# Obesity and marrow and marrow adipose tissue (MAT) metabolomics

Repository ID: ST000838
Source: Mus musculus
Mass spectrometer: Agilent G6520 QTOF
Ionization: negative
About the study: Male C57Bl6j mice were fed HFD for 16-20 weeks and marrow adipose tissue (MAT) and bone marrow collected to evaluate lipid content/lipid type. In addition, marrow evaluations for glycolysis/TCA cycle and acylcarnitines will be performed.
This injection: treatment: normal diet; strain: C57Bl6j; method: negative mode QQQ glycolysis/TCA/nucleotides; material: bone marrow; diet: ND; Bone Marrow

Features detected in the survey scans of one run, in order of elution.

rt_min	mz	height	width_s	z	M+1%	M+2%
8.76	1090.579	1.2e3	4	-	-	-
8.76	1036.636	1.1e3	22	-	-	-
8.76	1144.577	1.1e3	17	-	-	-
8.76	976.608	1.1e3	24	1	78	-
8.76	1098.566	1.0e3	55	-	-	-
8.77	294.905	5.1e3	102	-	-	-
8.77	932.645	1.7e3	71	-	-	-
8.77	752.747	1.4e3	39	-	-	-
8.77	860.680	1.3e3	27	-	-	-
8.77	1072.589	1.3e3	40	-	-	-
8.77	1001.600	1.2e3	66	-	-	-
8.77	241.218	1.1e3	9	-	-	-
8.77	740.686	1.1e3	8	-	-	-
8.77	928.616	1.0e3	16	-	-	-
8.79	368.896	4.3e3	132	-	-	-
8.79	718.763	3.5e3	71	-	-	-
8.79	1048.604	3.3e3	88	-	-	-
8.79	998.610	2.5e3	93	-	-	-
8.79	768.713	2.4e3	76	-	-	-
8.79	670.762	2.3e3	19	-	-	-
8.79	980.635	2.2e3	90	-	-	-
8.79	624.759	2.1e3	34	-	-	-
8.79	1104.576	2.0e3	86	-	-	-
8.79	1086.595	1.6e3	66	-	-	-
8.79	811.682	1.4e3	56	-	-	-
8.79	943.629	1.3e3	47	-	-	-
8.79	779.700	1.2e3	29	-	-	-
8.79	1182.554	1.1e3	34	-	-	-
8.81	824.727	4.4e3	73	-	-	-
8.81	1154.563	2.8e3	83	-	-	-
8.81	622.823	1.9e3	61	-	-	-
8.81	826.687	1.8e3	13	-	-	-
8.81	835.678	1.4e3	42	-	-	-
8.81	1030.625	1.3e3	11	-	-	-
8.81	1078.572	1.2e3	25	-	-	-
8.81	967.626	1.2e3	20	1	78	-
8.81	984.626	1.1e3	42	-	-	-
8.81	1014.622	1.1e3	16	-	-	-
8.81	825.712	1.1e3	28	-	-	-
8.81	848.647	1.1e3	19	-	-	-
8.82	834.686	3.2e3	99	-	-	-
8.82	884.665	2.0e3	74	-	-	-
8.82	712.750	1.8e3	72	-	-	-
8.82	1134.594	1.7e3	76	-	-	-
8.82	895.634	1.3e3	70	-	-	-
8.82	646.870	1.2e3	18	-	-	-
8.82	1077.580	1.1e3	37	-	-	-
8.82	871.632	1.1e3	10	-	-	-
8.82	923.636	1.1e3	30	-	-	-
8.84	458.830	4.3e3	105	-	-	-
8.84	728.721	3.2e3	111	-	-	-
8.84	474.861	2.8e3	101	-	-	-
8.84	492.826	2.5e3	127	-	-	-
8.84	874.673	2.4e3	84	-	-	-
8.84	818.716	1.6e3	11	-	-	-
8.84	890.642	1.4e3	35	-	-	-
8.84	996.604	1.3e3	42	-	-	-
8.84	889.649	1.2e3	19	-	-	-
8.84	1044.605	1.1e3	17	-	-	-
8.86	460.825	2.0e3	45	-	-	-
8.86	394.856	1.7e3	140	-	-	-
8.86	770.709	1.7e3	24	-	-	-
8.86	182.925	1.4e3	121	-	-	-
8.86	994.616	1.4e3	42	-	-	-
8.86	832.685	1.3e3	49	-	-	-
8.86	672.755	1.2e3	19	-	-	-
8.86	143.020	1.1e3	44	-	-	-
8.86	1102.581	1.1e3	28	-	-	-
8.87	1024.610	1.5e3	70	-	-	-
8.87	568.736	1.4e3	28	-	-	-
8.87	1040.605	1.3e3	13	-	-	-
8.87	964.666	1.2e3	12	-	-	-
8.87	562.805	1.2e3	36	-	-	-
8.87	550.863	1.1e3	18	-	-	-
8.87	941.638	1.1e3	63	-	-	-
8.89	680.720	2.0e3	83	-	-	-
8.89	1058.566	1.9e3	106	-	-	-
8.89	1038.603	1.4e3	10	-	-	-
8.89	1076.587	1.3e3	60	-	-	-
8.89	896.635	1.3e3	54	-	-	-
8.89	303.235	1.3e3	14	-	-	-
8.89	913.644	1.2e3	18	-	-	-
8.89	686.779	1.1e3	7	-	-	-
8.89	668.771	1.1e3	33	-	-	-
8.89	813.660	1.1e3	18	-	-	-
8.89	732.695	1.0e3	28	-	-	-
8.91	730.711	2.8e3	125	-	-	-
8.92	470.855	1.2e3	17	-	-	-
8.92	444.821	1.1e3	61	-	-	-
8.92	1053.587	1.1e3	70	-	-	-
8.94	434.867	4.2e3	110	-	-	-
8.94	664.746	2.0e3	83	-	-	-
8.94	934.630	1.6e3	97	-	-	-
8.94	838.654	1.5e3	55	-	-	-
8.94	870.643	1.3e3	27	-	-	-
8.94	154.063	1.2e3	26	-	-	-
8.94	898.643	1.2e3	8	-	-	-
8.94	988.645	1.1e3	24	-	-	-
8.94	1023.606	1.1e3	37	-	-	-
8.94	1116.540	1.1e3	54	-	-	-
8.96	812.670	1.4e3	10	-	-	-
8.96	580.822	1.4e3	73	-	-	-
8.96	1194.548	1.2e3	25	-	-	-
8.96	946.625	1.2e3	14	-	-	-
8.96	917.640	1.1e3	32	-	-	-
8.96	1054.576	1.1e3	6	-	-	-
8.96	1116.528	1.1e3	8	-	-	-
8.97	670.768	2.0e3	11	-	-	-
8.97	1010.566	1.2e3	23	-	-	-
8.97	831.678	1.2e3	45	-	-	-
8.97	329.989	1.1e3	37	-	-	-
8.97	822.667	1.1e3	11	-	-	-
8.99	886.639	1.4e3	5	-	-	-
8.99	1050.583	1.3e3	7	-	-	-
8.99	944.634	1.2e3	13	-	-	-
9.01	566.789	1.8e3	27	-	-	-
9.01	1060.575	1.2e3	12	-	-	-
9.01	532.818	1.1e3	14	-	-	-
9.01	322.968	1.1e3	18	-	-	-
9.01	1112.566	1.1e3	5	-	-	-
9.02	564.795	3.5e3	143	-	-	-
9.02	568.732	1.1e3	10	-	-	-
9.02	995.604	1.1e3	6	-	-	-
9.02	780.686	1.1e3	8	-	-	-
9.04	868.660	1.2e3	33	-	-	-
9.06	614.741	1.6e3	8	-	-	-
9.06	826.675	1.6e3	61	-	-	-
9.06	948.620	1.1e3	19	-	-	-
9.06	1030.604	1.1e3	34	-	-	-
9.06	802.700	1.1e3	16	-	-	-
9.07	722.707	2.1e3	65	-	-	-
9.07	876.664	1.6e3	28	-	-	-
9.07	616.739	1.4e3	11	-	-	-
9.07	818.701	1.4e3	25	-	-	-
9.07	1056.573	1.1e3	20	-	-	-
9.07	777.709	1.1e3	59	-	-	-
9.07	1050.596	1.1e3	12	-	-	-
9.07	1166.531	1.0e3	36	-	-	-
9.09	518.785	2.3e3	57	-	-	-
9.09	268.926	1.3e3	63	-	-	-
9.09	1086.588	1.1e3	19	-	-	-
9.09	970.643	1.1e3	11	-	-	-
9.10	616.750	1.5e3	14	-	-	-
9.10	598.863	1.4e3	31	-	-	-
9.10	1060.563	1.2e3	34	-	-	-
9.10	871.635	1.1e3	44	-	-	-
9.10	900.632	1.1e3	18	-	-	-
9.12	263.016	3.0e3	31	-	-	-
9.12	624.753	2.0e3	17	-	-	-
9.12	950.615	1.4e3	47	-	-	-
9.12	837.668	1.1e3	38	-	-	-
9.14	786.683	2.1e3	93	-	-	-
9.14	778.701	1.8e3	31	-	-	-
9.14	844.642	1.7e3	79	-	-	-
9.14	826.686	1.5e3	14	-	-	-
9.14	790.669	1.3e3	20	-	-	-
9.14	484.895	1.2e3	24	-	-	-
9.15	712.749	1.5e3	24	-	-	-
9.15	362.977	1.4e3	18	-	-	-
9.15	1004.599	1.2e3	5	-	-	-
9.15	847.639	1.1e3	11	-	-	-
9.15	632.706	1.0e3	24	-	-	-
9.17	670.762	2.0e3	35	-	-	-
9.17	828.670	1.7e3	51	-	-	-
9.17	566.778	1.5e3	14	-	-	-
9.17	494.821	1.3e3	52	-	-	-
9.17	760.678	1.1e3	9	-	-	-
9.17	837.655	1.1e3	14	-	-	-
9.17	1174.501	1.1e3	10	-	-	-
9.19	558.780	2.0e3	126	-	-	-
9.19	758.737	1.6e3	31	-	-	-
9.19	947.617	1.2e3	28	-	-	-
9.20	870.640	1.5e3	27	-	-	-
9.20	528.746	1.5e3	7	-	-	-
9.20	574.816	1.3e3	20	-	-	-
9.20	904.605	1.3e3	36	-	-	-
9.20	1156.526	1.2e3	8	-	-	-
9.20	976.605	1.1e3	6	-	-	-
9.20	923.625	1.1e3	31	-	-	-
9.22	614.752	1.5e3	10	-	-	-
9.22	1040.591	1.2e3	53	-	-	-
9.22	789.664	1.1e3	44	-	-	-
9.24	740.673	1.7e3	48	-	-	-
9.24	946.629	1.2e3	9	-	-	-
9.25	354.862	2.2e3	88	-	-	-
9.25	848.630	1.3e3	45	-	-	-
9.29	574.750	2.4e3	139	-	-	-
9.29	412.901	1.7e3	28	-	-	-
9.29	532.887	1.4e3	6	-	-	-
9.29	453.096	1.2e3	34	-	-	-
9.29	1010.567	1.2e3	46	-	-	-
9.29	780.672	1.2e3	12	-	-	-
9.29	404.887	1.1e3	27	-	-	-
9.29	606.780	1.1e3	5	-	-	-
9.29	678.716	1.1e3	26	-	-	-
9.29	890.644	1.1e3	7	-	-	-
9.29	840.649	1.1e3	4	-	-	-
9.29	518.859	1.0e3	9	-	-	-
9.30	682.712	2.0e3	79	-	-	-
9.30	922.658	1.4e3	22	-	-	-
